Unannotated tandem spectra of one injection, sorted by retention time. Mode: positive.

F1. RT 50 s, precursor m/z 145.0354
#Ion m/z,Height
84.960,13
97.008,5
118.065,19
121.967,10
122.019,100

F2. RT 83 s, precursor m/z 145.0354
#Ion m/z,Height
84.960,12
97.008,8
104.009,4
121.966,9
122.019,100

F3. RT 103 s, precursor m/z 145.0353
#Ion m/z,Height
84.960,11
97.007,7
104.009,4
121.966,11
122.019,100

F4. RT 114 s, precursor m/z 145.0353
#Ion m/z,Height
84.960,10
97.008,9
121.966,13
122.019,100

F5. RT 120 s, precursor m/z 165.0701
#Ion m/z,Height
61.033,8
78.948,9
120.081,51
142.967,100
165.070,54

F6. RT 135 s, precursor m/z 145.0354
#Ion m/z,Height
84.960,9
97.008,8
104.009,3
121.966,16
122.019,100
128.049,3

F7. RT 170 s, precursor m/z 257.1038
#Ion m/z,Height
52.989,3
140.068,44
140.824,4
186.103,44
193.868,5
214.099,19
219.937,4
257.103,100

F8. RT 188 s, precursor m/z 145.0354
#Ion m/z,Height
62.929,3
84.960,5
97.008,9
103.956,3
104.009,4
121.966,25
122.019,100
128.050,5

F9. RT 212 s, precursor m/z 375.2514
#Ion m/z,Height
77.105,6
86.097,12
125.002,6
215.122,10
278.809,8
338.331,7
375.250,100

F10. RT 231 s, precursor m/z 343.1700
#Ion m/z,Height
70.066,7
136.076,14
144.069,7
164.070,17
226.986,7
285.159,15
329.660,7
343.166,100

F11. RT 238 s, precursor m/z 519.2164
#Ion m/z,Height
62.982,11
87.977,68
152.965,18
271.103,74
272.108,6
293.085,100
294.088,7
311.095,91
312.099,5

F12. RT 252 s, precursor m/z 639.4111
#Ion m/z,Height
214.111,9
232.122,50
250.133,16
257.116,10
275.128,28
293.138,4
353.248,21
371.258,100
372.263,10
389.269,24
396.256,7
414.263,9
439.260,20
457.269,4

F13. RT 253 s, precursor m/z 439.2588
#Ion m/z,Height
214.111,15
232.122,85
233.125,5
250.133,27
257.116,11
275.128,34
293.138,5
353.247,15
371.258,100
372.260,9
389.269,17
414.266,5

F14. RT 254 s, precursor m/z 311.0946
#Ion m/z,Height
62.982,100
87.977,11
99.007,4
102.974,7
112.858,5
127.970,39
178.045,5
201.088,6
243.095,7
286.100,37
308.122,5

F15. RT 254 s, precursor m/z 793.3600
#Ion m/z,Height
113.881,6
125.148,6
181.001,100
199.011,81
321.121,33
649.887,8
707.600,8
787.421,9

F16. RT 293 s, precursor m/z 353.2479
#Ion m/z,Height
69.900,4
81.070,4
95.086,6
105.069,5
121.101,5
123.080,6
145.101,8
157.101,22
159.117,18
169.100,6
171.117,5
173.132,4
175.150,4
183.116,6
185.133,6
211.148,8
335.236,22
353.250,100

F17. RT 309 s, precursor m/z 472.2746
#Ion m/z,Height
80.948,100
183.985,6
199.917,7
413.232,7
431.244,60
449.257,75
450.262,9

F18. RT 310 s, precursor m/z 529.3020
#Ion m/z,Height
180.102,76
193.893,5
303.170,34
334.140,12
404.219,100
405.219,10

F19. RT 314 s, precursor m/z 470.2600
#Ion m/z,Height
54.043,6
80.948,8
84.954,6
117.034,5
149.940,5
190.083,6
222.841,8
260.047,5
260.900,5
298.273,23
315.932,5
429.231,22
447.242,100
448.245,22

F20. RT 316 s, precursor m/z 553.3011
#Ion m/z,Height
148.073,25
202.084,100
285.299,4
327.169,28
328.171,5
498.174,4
535.469,5

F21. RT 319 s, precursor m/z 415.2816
#Ion m/z,Height
81.070,5
95.086,5
97.101,5
105.070,5
107.849,4
108.065,4
119.086,16
124.113,4
133.101,5
145.101,6
147.117,6
159.117,15
173.134,5
213.164,4
289.218,6
303.232,7
397.316,11
415.279,100

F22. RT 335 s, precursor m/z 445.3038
#Ion m/z,Height
75.893,5
85.081,6
104.850,6
119.086,25
181.076,6
387.911,6
417.013,7
445.305,100

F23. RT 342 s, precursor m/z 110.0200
#Ion m/z,Height
67.055,16
72.938,4
77.999,14
81.070,3
87.004,100
90.948,4
96.009,11

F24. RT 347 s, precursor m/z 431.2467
#Ion m/z,Height
228.011,9
395.227,17
413.236,93
414.238,15
431.246,100

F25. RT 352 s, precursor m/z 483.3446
#Ion m/z,Height
76.110,5
103.045,7
141.996,7
167.979,9
184.073,26
381.350,7
423.187,8
483.345,100

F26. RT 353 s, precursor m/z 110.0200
#Ion m/z,Height
67.055,7
72.937,6
77.999,13
87.004,100
96.010,12

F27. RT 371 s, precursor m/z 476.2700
#Ion m/z,Height
120.966,13
195.003,12
313.273,28
368.943,3
385.782,3
415.222,17
433.233,100
434.236,13
476.275,6

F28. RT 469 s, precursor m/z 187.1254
#Ion m/z,Height
80.022,3
83.086,9
88.022,26
122.965,16
182.895,4
187.123,100

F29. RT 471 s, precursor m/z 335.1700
#Ion m/z,Height
67.055,4
84.939,2
90.948,4
255.068,3
283.114,3
331.133,7
333.150,29
335.167,100

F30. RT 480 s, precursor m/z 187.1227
#Ion m/z,Height
83.085,5
88.022,31
122.965,14
132.017,4
187.123,100

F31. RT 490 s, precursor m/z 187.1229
#Ion m/z,Height
83.086,4
88.022,23
104.884,4
122.965,18
187.123,100

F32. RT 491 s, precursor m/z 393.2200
#Ion m/z,Height
307.136,22
309.150,26
311.167,12
327.162,8
329.178,100
330.181,10
347.187,42

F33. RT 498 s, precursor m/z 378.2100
#Ion m/z,Height
184.889,3
217.069,3
246.213,3
324.190,4
333.151,7
335.167,45
337.182,100
338.186,11
355.193,64
356.197,7

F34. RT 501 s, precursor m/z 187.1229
#Ion m/z,Height
83.085,7
88.022,28
113.907,3
122.965,19
136.971,3
145.981,3
187.123,100

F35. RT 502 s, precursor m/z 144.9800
#Ion m/z,Height
62.929,19
103.956,13
121.966,100
144.982,3

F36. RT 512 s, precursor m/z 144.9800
#Ion m/z,Height
62.929,22
103.956,14
121.966,100
144.982,3

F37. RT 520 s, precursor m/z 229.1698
#Ion m/z,Height
142.041,3
229.170,100

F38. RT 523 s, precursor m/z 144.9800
#Ion m/z,Height
62.929,21
103.956,14
121.966,100
144.982,3

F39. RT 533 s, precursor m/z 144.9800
#Ion m/z,Height
62.929,20
103.956,14
121.966,100
144.982,3

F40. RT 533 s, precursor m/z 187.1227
#Ion m/z,Height
55.007,1
83.085,2
88.022,16
122.964,10
123.964,2
187.123,100

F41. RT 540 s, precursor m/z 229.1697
#Ion m/z,Height
104.962,3
229.169,100

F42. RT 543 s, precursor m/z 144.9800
#Ion m/z,Height
62.929,20
103.956,13
121.966,100
144.982,4

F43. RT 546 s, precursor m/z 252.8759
#Ion m/z,Height
123.088,7
184.889,100

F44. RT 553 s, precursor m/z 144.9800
#Ion m/z,Height
62.929,20
103.956,13
121.966,100
144.982,3

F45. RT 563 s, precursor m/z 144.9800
#Ion m/z,Height
62.929,20
103.956,14
121.966,100
144.982,3

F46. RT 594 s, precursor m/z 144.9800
#Ion m/z,Height
62.929,21
103.956,14
121.966,100

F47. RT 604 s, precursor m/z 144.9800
#Ion m/z,Height
62.929,18
103.956,14
121.966,100

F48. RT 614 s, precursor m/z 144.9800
#Ion m/z,Height
62.929,17
103.955,16
121.966,100

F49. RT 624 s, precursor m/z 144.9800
#Ion m/z,Height
62.929,20
103.956,13
121.966,100
144.982,4

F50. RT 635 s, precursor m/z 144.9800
#Ion m/z,Height
62.929,20
103.956,12
121.966,100

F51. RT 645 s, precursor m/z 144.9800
#Ion m/z,Height
62.929,18
103.956,14
121.966,100
144.982,4

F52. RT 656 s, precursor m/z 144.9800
#Ion m/z,Height
62.929,20
103.956,15
121.966,100
144.982,4

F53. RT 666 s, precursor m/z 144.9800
#Ion m/z,Height
62.929,19
103.956,13
121.966,100
144.982,4

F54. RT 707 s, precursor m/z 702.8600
#Ion m/z,Height
90.977,61
158.964,58
226.952,100
294.937,4
362.924,12

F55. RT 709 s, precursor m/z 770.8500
#Ion m/z,Height
90.977,53
158.964,59
226.952,100
362.926,16

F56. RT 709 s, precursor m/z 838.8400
#Ion m/z,Height
90.977,40
158.964,48
226.952,100
294.940,3
362.926,16

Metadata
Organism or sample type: Rattus
Acquired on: Q Exactive
Preparation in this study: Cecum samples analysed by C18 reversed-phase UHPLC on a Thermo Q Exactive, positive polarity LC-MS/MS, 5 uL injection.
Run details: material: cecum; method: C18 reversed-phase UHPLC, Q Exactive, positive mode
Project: SEED - Rat Cecum
